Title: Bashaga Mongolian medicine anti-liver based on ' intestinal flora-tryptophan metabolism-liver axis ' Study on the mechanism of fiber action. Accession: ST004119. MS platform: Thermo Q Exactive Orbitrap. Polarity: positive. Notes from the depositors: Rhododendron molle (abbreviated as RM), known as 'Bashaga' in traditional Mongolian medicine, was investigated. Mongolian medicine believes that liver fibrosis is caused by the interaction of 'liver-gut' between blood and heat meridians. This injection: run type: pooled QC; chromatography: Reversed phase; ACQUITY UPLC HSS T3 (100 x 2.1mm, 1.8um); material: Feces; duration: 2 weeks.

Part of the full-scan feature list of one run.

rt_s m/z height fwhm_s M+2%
503 359.2794 3.3e5 11 -
503 247.1693 3.1e5 11 -
503 579.2935 2.9e5 9 -
503 415.2672 2.4e5 9 -
503 760.5051 1.7e5 11 -
503 233.1537 1.7e5 9 -
503 251.1642 1.6e5 11 -
503 187.1484 1.6e5 15 -
505 214.2168 2.3e6 9 -
505 280.2354 2.1e6 11 -
505 423.3260 2.1e6 35 -
505 351.2895 1.3e6 6 -
505 410.3115 1.2e6 9 -
505 388.3941 8.4e5 9 -
505 319.2246 5.9e5 9 -
505 355.2845 5.8e5 6 -
505 395.2773 5.5e5 6 -
505 414.3214 2.1e5 13 -
505 485.3088 2.0e5 17 -
505 844.4893 1.7e5 33 -
505 377.3206 1.4e5 20 -
507 409.3318 2.2e6 9 -
507 452.3136 1.2e6 11 -
507 361.2738 9.2e5 7 -
507 391.3210 6.2e5 9 -
507 359.2583 6.1e5 9 -
507 377.2638 2.4e5 24 -
507 157.9887 1.5e5 139 -
510 296.2586 1.3e6 13 -
510 515.3196 1.3e6 9 -
510 313.2739 8.2e5 11 -
510 366.2853 8.1e5 11 -
510 331.2844 5.8e5 9 -
510 267.1958 5.3e5 13 -
510 351.2529 4.4e5 13 -
510 457.3681 4.1e5 13 -
510 371.2409 3.6e5 15 -
510 295.6455 2.4e5 11 -
510 375.2522 1.7e5 15 -
510 239.2370 1.7e5 22 -
512 363.2895 1.2e6 9 -
512 110.5223 7.1e5 22 -
512 401.2689 6.0e5 9 -
512 345.2042 5.7e5 41 -
512 165.0913 5.2e5 30 -
512 400.2608 5.1e5 9 -
512 205.1226 5.1e5 30 -
512 445.3682 4.7e5 11 -
512 433.3316 3.6e5 9 -
512 422.2433 3.3e5 11 -
512 191.1068 3.0e5 9 -
512 499.3402 3.0e5 19 -
512 418.2695 2.8e5 30 -
512 181.9884 2.4e5 59 -
512 203.9714 2.4e5 70 -
512 380.3395 2.3e5 45 -
512 144.1749 2.2e5 65 -
512 151.0757 2.2e5 13 -
512 427.3211 1.8e5 11 -
514 775.4376 6.4e5 22 -
514 305.2476 3.2e5 9 -
514 453.3361 2.1e5 11 -
514 100.0117 1.6e5 35 -
516 338.2692 1.5e6 11 -
516 121.0288 8.9e5 9 -
516 394.1889 4.9e5 11 -
516 212.1435 3.8e5 13 -
516 413.3781 3.1e5 22 -
516 251.2372 2.8e5 9 -
516 301.1412 2.6e5 9 -
516 267.2683 2.1e5 15 -
516 461.3631 1.7e5 52 -
518 326.1967 1.8e6 9 -
518 344.2798 1.7e6 11 -
518 353.1623 8.5e5 13 -
518 432.3144 7.1e5 6 -
518 200.2279 6.8e5 37 -
518 732.5109 5.7e5 9 -
518 689.4008 5.3e5 26 -
518 411.3628 4.4e5 28 -
518 355.1577 3.6e5 9 -
518 797.4198 3.1e5 17 -
518 479.2773 3.0e5 9 -
518 382.4408 2.4e5 13 -
518 351.1624 2.2e5 13 -
518 605.4404 2.1e5 15 -
518 487.3407 2.0e5 19 -
518 728.4062 1.5e5 22 -
520 409.3467 1.7e6 11 -
520 396.2197 1.4e6 9 -
520 149.1327 1.3e6 9 -
520 515.2784 1.3e6 6 -
520 135.1170 1.2e6 9 -
520 439.2468 9.8e5 6 -
520 649.4655 7.8e5 11 -
520 397.3103 7.2e5 15 -
520 487.3763 7.0e5 11 -
520 227.2007 6.5e5 9 -
520 263.2007 6.5e5 11 -
520 249.1850 6.4e5 9 -
